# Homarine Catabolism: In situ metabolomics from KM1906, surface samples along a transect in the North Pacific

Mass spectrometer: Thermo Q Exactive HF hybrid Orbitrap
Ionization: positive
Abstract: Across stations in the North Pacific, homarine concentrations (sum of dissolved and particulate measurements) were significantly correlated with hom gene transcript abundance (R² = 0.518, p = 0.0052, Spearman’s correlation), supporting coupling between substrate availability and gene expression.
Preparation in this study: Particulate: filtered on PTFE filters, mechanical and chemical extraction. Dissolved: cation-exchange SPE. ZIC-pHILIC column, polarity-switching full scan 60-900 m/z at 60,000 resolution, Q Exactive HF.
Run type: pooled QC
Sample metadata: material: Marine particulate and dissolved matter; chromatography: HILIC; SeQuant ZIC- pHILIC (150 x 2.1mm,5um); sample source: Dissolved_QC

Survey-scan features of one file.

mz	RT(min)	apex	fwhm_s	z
340.268	5.78	7.3e4	270	-
369.135	5.78	6.6e4	49	-
141.162	5.78	4.6e4	24	-
324.217	5.78	3.3e4	36	-
417.051	5.78	3.0e4	10	-
73.085	5.78	3.0e4	25	-
475.298	5.78	2.8e4	17	-
199.170	5.78	2.8e4	24	-
158.137	5.78	2.3e4	55	-
136.102	5.78	2.2e4	16	-
60.082	5.78	2.1e4	16	-
492.324	5.79	6.6e4	139	-
342.108	5.79	5.6e4	57	-
122.097	5.79	3.5e4	9	-
75.094	5.79	2.2e4	18	-
256.166	5.81	3.9e4	32	-
114.067	5.81	2.7e4	27	-
126.055	5.81	2.5e4	11	-
97.051	5.82	3.1e4	27	-
193.134	5.82	3.1e4	17	-
183.149	5.82	2.6e4	6	-
164.137	5.82	2.6e4	26	-
129.103	5.82	2.3e4	79	-
133.084	5.82	2.3e4	6	-
133.064	5.82	1.8e4	15	-
244.264	5.84	3.0e4	76	-
95.086	5.84	2.8e4	55	-
398.375	5.84	2.6e4	23	-
159.030	5.84	2.6e4	17	-
332.186	5.84	2.6e4	75	-
198.186	5.84	2.5e4	15	-
286.213	5.85	3.1e4	45	-
112.051	5.85	2.8e4	29	-
126.128	5.85	2.6e4	40	-
355.369	5.85	2.6e4	81	-
168.158	5.85	2.0e4	7	-
109.102	5.87	2.4e4	86	-
384.359	5.88	4.0e4	85	-
134.064	5.88	2.6e4	37	-
360.181	5.88	2.4e4	18	-
359.205	5.88	1.8e4	28	-
297.041	5.90	2.5e4	7	-
313.176	5.91	2.4e4	84	-
199.049	5.91	1.8e4	31	-
84.058	5.93	2.5e4	13	-
475.298	5.93	1.8e4	8	-
217.061	5.93	1.8e4	8	-
166.086	5.95	4.2e4	20	-
171.138	5.95	3.7e4	70	-
262.144	5.95	2.7e4	30	-
155.118	5.95	2.3e4	20	-
199.054	5.95	2.3e4	8	-
314.148	5.95	2.1e4	13	-
167.107	5.95	2.0e4	24	-
62.044	5.95	1.9e4	10	-
213.094	5.95	1.8e4	21	-
194.998	5.95	1.7e4	37	-
195.027	5.96	5.4e4	38	-
102.067	5.96	3.7e4	32	-
218.212	5.96	1.9e4	69	-
416.374	5.98	2.0e4	12	-
183.150	5.98	1.9e4	14	-
478.866	5.98	1.8e4	28	-
125.082	5.98	1.7e4	20	-
148.112	5.99	2.3e4	23	-
264.160	5.99	1.9e4	59	-
65.027	6.01	1.9e4	32	-
213.160	6.02	2.6e4	22	-
243.207	6.02	2.2e4	77	-
213.114	6.02	1.7e4	22	-
318.301	6.04	1.9e4	32	-
460.270	6.04	1.7e4	15	-
126.055	6.05	3.8e4	6	-
108.045	6.07	2.9e4	33	-
358.234	6.08	2.0e4	53	-
334.311	6.08	1.7e4	20	-
127.051	6.10	6.1e4	46	-
289.249	6.10	3.1e4	41	-
84.058	6.10	2.7e4	11	-
312.230	6.10	2.2e4	52	-
127.125	6.10	2.2e4	27	-
236.952	6.10	1.8e4	21	-
141.114	6.13	6.9e4	8	-
149.117	6.13	2.0e4	58	-
163.050	6.15	9.3e4	46	-
108.081	6.15	1.7e4	57	-
173.130	6.16	2.0e4	28	-
175.140	6.16	2.0e4	30	-
521.359	6.16	1.7e4	21	-
168.158	6.18	2.1e4	68	-
126.055	6.21	3.6e4	5	-
114.105	6.21	2.0e4	35	-
438.380	6.24	1.9e4	7	-
164.035	6.24	1.7e4	23	-
141.984	6.27	1.7e4	33	-
344.076	6.29	1.9e4	79	-
128.131	6.30	8.1e4	37	-
141.114	6.30	7.2e4	9	-
172.133	6.30	1.8e4	54	-
189.066	6.32	4.8e4	32	-
84.058	6.32	2.7e4	45	-
230.248	6.33	5.5e4	240	-
182.103	6.33	1.7e4	30	-
80.050	6.37	8.2e4	103	-
85.052	6.37	3.4e4	13	-
96.056	6.38	5.1e4	11	-
120.056	6.38	3.8e4	11	-
225.135	6.38	2.6e4	34	-
144.081	6.38	2.2e4	11	-
97.051	6.38	1.9e4	9	-
126.066	6.38	1.7e4	41	-
475.298	6.40	1.8e4	25	-
141.034	6.40	1.7e4	21	-
243.055	6.40	1.7e4	49	-
180.102	6.41	1.7e4	16	-
140.959	6.43	5.6e4	32	-
226.054	6.43	3.1e4	53	-
180.952	6.43	1.8e4	27	-
98.061	6.43	1.7e4	19	-
126.055	6.45	4.5e4	10	-
93.045	6.45	3.1e4	99	-
151.097	6.45	2.4e4	55	-
71.069	6.45	2.0e4	33	-
227.201	6.45	2.0e4	30	-
164.046	6.45	1.7e4	34	-
84.081	6.46	2.0e4	25	-
153.077	6.46	1.7e4	22	-
88.113	6.48	8.3e4	41	-
228.123	6.48	1.7e4	26	-
143.082	6.48	1.7e4	21	-
125.091	6.49	5.4e4	94	-
185.165	6.49	2.3e4	68	-
219.048	6.51	2.7e4	63	-
78.956	6.51	1.7e4	52	-
106.066	6.53	1.7e4	21	-
186.185	6.54	2.2e4	54	-
216.160	6.54	1.7e4	27	-
141.114	6.56	8.4e4	15	-
188.092	6.56	1.9e4	48	-
196.081	6.56	1.8e4	7	-
533.281	6.57	1.9e4	8	-
211.108	6.59	5.4e4	35	-
225.033	6.59	3.8e4	22	-
60.058	6.59	2.0e4	40	-
356.280	6.61	1.7e4	20	-
150.027	6.62	2.3e4	94	-
147.081	6.64	2.3e4	78	-
208.170	6.64	2.1e4	78	-
137.046	6.65	8.8e4	33	-
209.013	6.65	2.0e4	75	-
190.964	6.65	1.8e4	23	-
188.966	6.65	1.7e4	19	-
141.114	6.67	7.9e4	6	-
141.066	6.68	3.1e4	34	-
80.949	6.68	1.7e4	20	-
178.123	6.71	2.1e4	65	-
322.911	6.71	1.9e4	24	-
91.051	6.71	1.7e4	62	-
141.984	6.71	1.7e4	32	-
166.050	6.73	5.5e4	33	-
357.099	6.75	2.6e4	80	-
188.032	6.76	2.3e4	33	-
419.047	6.76	1.8e4	9	-
142.086	6.78	2.1e4	49	-
300.885	6.78	1.7e4	44	-
144.102	6.79	8.0e4	29	-
193.002	6.79	4.0e4	90	-
156.991	6.79	3.1e4	45	-
230.085	6.79	2.5e4	85	-
217.061	6.79	2.2e4	50	-
126.075	6.79	2.1e4	69	-
133.097	6.79	1.9e4	34	-
148.039	6.81	2.4e4	35	-
170.118	6.81	1.8e4	25	-
170.154	6.81	1.7e4	58	-
114.055	6.83	2.7e4	25	-
113.071	6.84	2.6e4	17	-
65.027	6.84	1.7e4	9	-
104.108	6.87	2.2e4	33	-
164.971	6.87	1.7e4	11	-
153.066	6.89	1.8e4	11	-
140.034	6.92	5.8e4	33	-
162.113	6.92	3.1e4	28	-
261.955	6.92	1.7e4	18	-
132.066	6.93	1.7e4	29	-
141.114	6.95	1.0e5	18	-
468.973	6.97	3.8e4	19	-
84.057	6.97	2.1e4	23	-
157.170	6.97	1.8e4	68	-
330.959	6.97	1.7e4	17	-
102.128	7.00	9.1e4	176	-
285.974	7.01	5.2e4	30	-
457.069	7.01	4.1e4	26	-
153.077	7.01	2.1e4	22	-
358.234	7.01	1.7e4	9	-
188.027	7.01	1.7e4	39	-
118.052	7.03	9.1e4	10	-
269.057	7.03	6.7e4	24	-
77.080	7.03	6.6e4	25	-
140.082	7.03	3.1e4	17	-
